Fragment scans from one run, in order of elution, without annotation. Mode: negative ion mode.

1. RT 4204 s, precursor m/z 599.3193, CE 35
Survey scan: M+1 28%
Ion m/z  height
223.0318  33
241.0720  351
241.9994  146
243.0435  27
283.2822  646
284.3054  1000
315.1179  305
316.0918  209
317.1429  38
419.3211  230
420.3317  611
421.2968  79
438.1213  26

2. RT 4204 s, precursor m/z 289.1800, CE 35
Ion m/z  height
271.2212  1000
273.1517  24

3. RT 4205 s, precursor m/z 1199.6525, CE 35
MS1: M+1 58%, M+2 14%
Ion m/z  height
615.5132  892
779.9584  392
808.3296  516
839.4636  479
979.6976  557
1182.1077  1000

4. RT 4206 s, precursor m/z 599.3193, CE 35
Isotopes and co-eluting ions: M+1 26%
Ion m/z  height
223.0294  26
241.0744  306
283.2792  1000
315.1645  353
333.2114  24
419.3646  421

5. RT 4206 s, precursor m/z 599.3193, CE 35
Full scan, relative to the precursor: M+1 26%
Ion m/z  height
223.0049  35
241.0357  397
242.1211  102
243.0790  32
284.3058  1000
315.1641  426
316.1957  175
317.1213  29
419.2663  178
420.2876  531
421.2793  53

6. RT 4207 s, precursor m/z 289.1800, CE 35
Ion m/z  height
271.1884  1000
273.2469  29

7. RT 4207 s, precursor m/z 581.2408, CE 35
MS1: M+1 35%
Ion m/z  height
239.1513  24
285.2231  109
311.1893  21
493.3227  64
520.3188  26
537.2446  1000
566.2379  23

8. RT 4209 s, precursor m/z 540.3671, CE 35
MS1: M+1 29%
Ion m/z  height
480.4406  1000
502.2365  27
503.9123  26

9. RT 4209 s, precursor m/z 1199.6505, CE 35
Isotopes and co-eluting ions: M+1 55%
Ion m/z  height
599.5393  1000
675.9952  239
721.6412  85
1057.3777  197
1145.4084  704

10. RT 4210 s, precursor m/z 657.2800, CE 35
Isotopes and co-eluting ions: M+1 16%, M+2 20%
Ion m/z  height
599.4368  1000
613.1733  22
621.3734  31
639.3113  27

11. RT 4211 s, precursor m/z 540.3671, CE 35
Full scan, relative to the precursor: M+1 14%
Ion m/z  height
480.4727  1000
504.1197  30

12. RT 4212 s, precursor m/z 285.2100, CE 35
Ion m/z  height
128.9986  57
155.0322  255
156.9476  28
167.1234  114
187.0191  27
213.1449  25
239.2896  77
241.2546  245
249.2072  280
257.1457  25
267.1868  1000
268.1029  67
269.2469  135
270.3079  100

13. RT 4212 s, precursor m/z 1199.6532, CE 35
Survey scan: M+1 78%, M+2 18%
Ion m/z  height
1128.7583  910
1185.3087  1000

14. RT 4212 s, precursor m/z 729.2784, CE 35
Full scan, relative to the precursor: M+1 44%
Ion m/z  height
338.0521  34
399.2684  47
417.5078  38
418.5057  41
425.7764  85
444.8492  38
454.3490  40
501.0898  25
522.9655  22
584.1625  31
600.4913  27
602.7004  28
607.1258  37
608.2766  58
645.0295  22
645.8166  47
648.5779  23
652.1710  70
657.8893  30
665.4855  39
668.5485  97
683.3312  1000
684.7983  56
685.9937  182
691.5065  33
693.2911  53
711.2452  50
712.3058  34

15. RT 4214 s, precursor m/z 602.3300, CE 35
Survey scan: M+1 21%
Ion m/z  height
223.0550  48
224.1295  21
225.2213  33
241.0170  339
242.0092  252
243.0262  215
283.3301  1000
284.3337  799
315.1797  299
316.0873  240
317.1457  332
318.1545  32
419.3720  141
420.4217  376
421.3595  569
422.3165  48
555.8023  28
558.2764  34
584.2978  33

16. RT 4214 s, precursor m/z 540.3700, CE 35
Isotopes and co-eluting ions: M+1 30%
Ion m/z  height
480.4183  1000
504.0917  25

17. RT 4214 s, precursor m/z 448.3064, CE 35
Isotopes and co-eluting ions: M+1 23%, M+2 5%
Ion m/z  height
149.9675  148
154.1259  86
205.1809  170
206.9427  47
208.9285  53
284.0974  125
290.9934  70
307.2925  75
313.8069  38
317.1076  72
325.3932  101
331.0498  132
336.9822  58
348.0250  66
376.0650  124
378.2724  49
386.4226  1000
387.7774  40
392.3048  133
401.9254  114
403.4458  114
404.9692  722
407.3545  44
411.2688  407
414.2861  827
431.2922  361
434.4217  392
435.2861  163

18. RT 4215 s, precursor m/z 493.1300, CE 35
Ion m/z  height
419.0766  21
431.4367  33
437.2644  33
446.1765  22
447.1510  39
448.2728  61
449.2917  154
454.2622  146
455.1590  483
456.2738  625
457.2190  1000
458.1393  73
461.4291  22
475.4330  57
477.7636  20
478.4022  73

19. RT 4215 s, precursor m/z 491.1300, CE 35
Ion m/z  height
200.8713  23
351.0428  21
433.3981  21
445.3138  54
447.0112  34
452.2416  40
453.3204  54
454.2141  603
455.2540  1000
456.2796  135
459.2613  36
473.2792  35
476.3252  77

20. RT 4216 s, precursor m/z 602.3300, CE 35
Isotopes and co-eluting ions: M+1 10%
Ion m/z  height
202.9965  22
223.0376  57
224.1644  64
225.1174  46
240.9797  462
241.9693  187
243.0390  273
283.3018  962
284.3200  929
285.3344  1000
315.0900  394
316.1617  387
317.0719  409
318.1348  29
335.2458  22
419.3069  326
420.3314  349
421.3643  600
422.3027  114
437.6733  26
558.2699  49
565.9594  30

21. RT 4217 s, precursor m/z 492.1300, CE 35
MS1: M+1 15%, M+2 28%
Ion m/z  height
445.4082  24
448.2697  197
454.1909  499
455.2416  244
456.3149  1000
457.4249  22

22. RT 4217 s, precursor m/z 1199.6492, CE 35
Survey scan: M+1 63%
Ion m/z  height
599.4836  610
600.2775  386
1109.1169  521
1137.3411  300
1154.3381  1000
1171.5786  756

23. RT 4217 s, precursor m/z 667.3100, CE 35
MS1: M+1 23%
Ion m/z  height
599.4831  1000
621.4047  30
623.2343  26

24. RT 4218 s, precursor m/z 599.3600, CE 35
Ion m/z  height
222.9926  24
241.0300  281
283.2999  1000
315.1631  293
419.2578  354

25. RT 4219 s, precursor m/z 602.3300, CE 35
Ion m/z  height
223.2649  39
223.9455  38
224.9594  33
241.0318  364
242.0878  185
243.0760  228
283.2590  1000
284.3340  764
285.3273  784
286.2365  54
315.2014  327
316.0913  292
317.2061  231
318.1714  35
333.1927  26
334.3882  29
419.3670  260
420.3683  292
421.3367  634
422.3853  75
558.1669  23
566.0631  23
583.7300  35

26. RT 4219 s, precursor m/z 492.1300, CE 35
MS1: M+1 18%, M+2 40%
Ion m/z  height
445.4308  27
447.7336  22
448.3760  169
454.2010  386
455.3162  317
456.3284  1000
473.9605  21

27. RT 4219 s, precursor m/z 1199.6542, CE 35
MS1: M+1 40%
Ion m/z  height
864.6335  417
932.1351  208
1115.0914  1000
1162.5095  233
1181.2705  207

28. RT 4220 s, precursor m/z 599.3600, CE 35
Ion m/z  height
222.9698  23
241.0511  292
283.3017  1000
315.1685  353
419.3118  353

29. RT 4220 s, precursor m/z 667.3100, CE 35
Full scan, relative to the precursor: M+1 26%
Ion m/z  height
599.5076  1000
621.1700  40

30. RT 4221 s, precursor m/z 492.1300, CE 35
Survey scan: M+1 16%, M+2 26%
Ion m/z  height
404.3818  39
445.3064  33
448.3396  188
454.2325  502
455.3150  277
456.2460  1000
457.1775  26

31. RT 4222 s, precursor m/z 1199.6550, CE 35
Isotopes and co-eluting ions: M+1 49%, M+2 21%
Ion m/z  height
759.0648  683
761.2256  1000
1152.9312  450

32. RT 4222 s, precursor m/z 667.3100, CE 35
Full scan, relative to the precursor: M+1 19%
Ion m/z  height
599.4089  1000

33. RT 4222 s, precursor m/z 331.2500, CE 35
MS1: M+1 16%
Ion m/z  height
155.0810  24
157.0225  30
171.1335  177
184.9661  30
199.1817  46
201.2313  192
245.0416  21
277.1792  41
287.2312  50
295.3063  85
303.2454  23
311.3408  111
313.3744  1000
316.3171  40

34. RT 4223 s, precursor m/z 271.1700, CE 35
Ion m/z  height
92.9616  49
177.1667  36
209.0555  39
211.1491  34
215.9059  21
227.2402  1000
228.9454  44
235.0524  114
237.1710  36
243.2326  36
249.2072  39
253.1567  694
255.1971  459
256.1327  41

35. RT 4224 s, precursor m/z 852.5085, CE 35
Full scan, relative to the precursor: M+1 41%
Ion m/z  height
669.4308  39
701.5422  66
781.6163  29
793.4479  1000

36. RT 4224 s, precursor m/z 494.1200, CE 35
Ion m/z  height
406.3907  23
430.2801  28
432.4137  26
449.1584  44
450.2498  40
455.4084  154
456.2171  1000
457.3856  302
458.2894  742
461.6694  21
462.3733  65
463.2077  26
475.3565  21
476.2565  60
479.1530  54

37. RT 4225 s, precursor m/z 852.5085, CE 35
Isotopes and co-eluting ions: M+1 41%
Ion m/z  height
561.2490  46
701.5597  84
713.4578  34
721.4044  21
781.5085  69
793.4109  1000
794.4874  760
835.2117  36

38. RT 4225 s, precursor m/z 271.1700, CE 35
Ion m/z  height
92.9585  35
128.9727  28
211.1925  130
225.2298  94
227.2222  1000
228.1889  22
235.0392  101
243.1945  66
253.1582  637
255.2378  531
256.1279  53

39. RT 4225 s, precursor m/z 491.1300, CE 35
Ion m/z  height
445.4255  75
447.2410  41
454.1001  465
455.2531  1000
456.2379  163
473.0985  37
476.2565  45

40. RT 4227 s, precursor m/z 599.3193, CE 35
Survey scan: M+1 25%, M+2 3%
Ion m/z  height
223.0377  29
241.0167  265
283.2945  1000
315.0800  319
419.3036  329

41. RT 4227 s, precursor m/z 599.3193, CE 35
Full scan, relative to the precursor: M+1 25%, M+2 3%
Ion m/z  height
223.1800  32
240.9910  349
241.9917  97
243.1357  20
283.3134  698
284.2948  1000
285.3303  104
315.1000  331
316.1079  209
317.1292  27
419.2751  148
420.3098  527
421.3201  55

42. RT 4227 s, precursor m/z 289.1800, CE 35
Ion m/z  height
271.2035  1000
273.1994  28

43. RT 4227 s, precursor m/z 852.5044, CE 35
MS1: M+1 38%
Ion m/z  height
669.4688  41
701.4819  120
713.6803  29
781.4644  70
792.7838  151
793.5601  1000

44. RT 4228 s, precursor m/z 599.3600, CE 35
Ion m/z  height
222.9800  84
241.0184  842
315.1450  995
333.1160  21
419.3785  1000
437.3510  26

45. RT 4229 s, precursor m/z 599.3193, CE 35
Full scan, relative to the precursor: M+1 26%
Ion m/z  height
223.1812  38
241.0595  274
283.2744  1000
315.1750  301
419.3666  395

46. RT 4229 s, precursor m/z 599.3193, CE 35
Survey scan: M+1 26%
Ion m/z  height
223.0473  33
241.0171  354
241.9799  128
283.3052  725
284.3165  1000
285.2673  134
315.0909  395
316.1173  180
317.1808  67
419.3178  192
420.3262  550
421.3591  76

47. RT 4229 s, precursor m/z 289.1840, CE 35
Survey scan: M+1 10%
Ion m/z  height
271.2176  1000
273.2087  33

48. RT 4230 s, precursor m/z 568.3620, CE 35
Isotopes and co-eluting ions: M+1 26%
Ion m/z  height
508.3950  1000
521.9795  24
532.0987  93

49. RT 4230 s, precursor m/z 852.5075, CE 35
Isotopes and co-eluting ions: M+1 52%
Ion m/z  height
669.5438  46
701.5255  51
713.3845  34
781.4301  62
792.6204  173
793.6038  1000
810.1292  30
825.2789  21

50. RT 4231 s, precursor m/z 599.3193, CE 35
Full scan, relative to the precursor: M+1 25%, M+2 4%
Ion m/z  height
223.0179  40
240.9975  305
283.3150  1000
315.0828  355
419.2986  412

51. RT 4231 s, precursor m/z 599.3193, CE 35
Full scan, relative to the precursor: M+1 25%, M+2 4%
Ion m/z  height
222.9561  47
240.9933  389
242.0052  112
243.0444  21
283.3165  576
284.2638  1000
315.0842  391
316.1526  153
317.0922  34
419.3068  231
420.3184  532
421.3204  76

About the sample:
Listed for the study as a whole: food metagenome, blank sample
Instrument: LTQ-FT (Thermo Fisher Scientific)
This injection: organism: food metagenome; food: Pork sausage Vienna
Title: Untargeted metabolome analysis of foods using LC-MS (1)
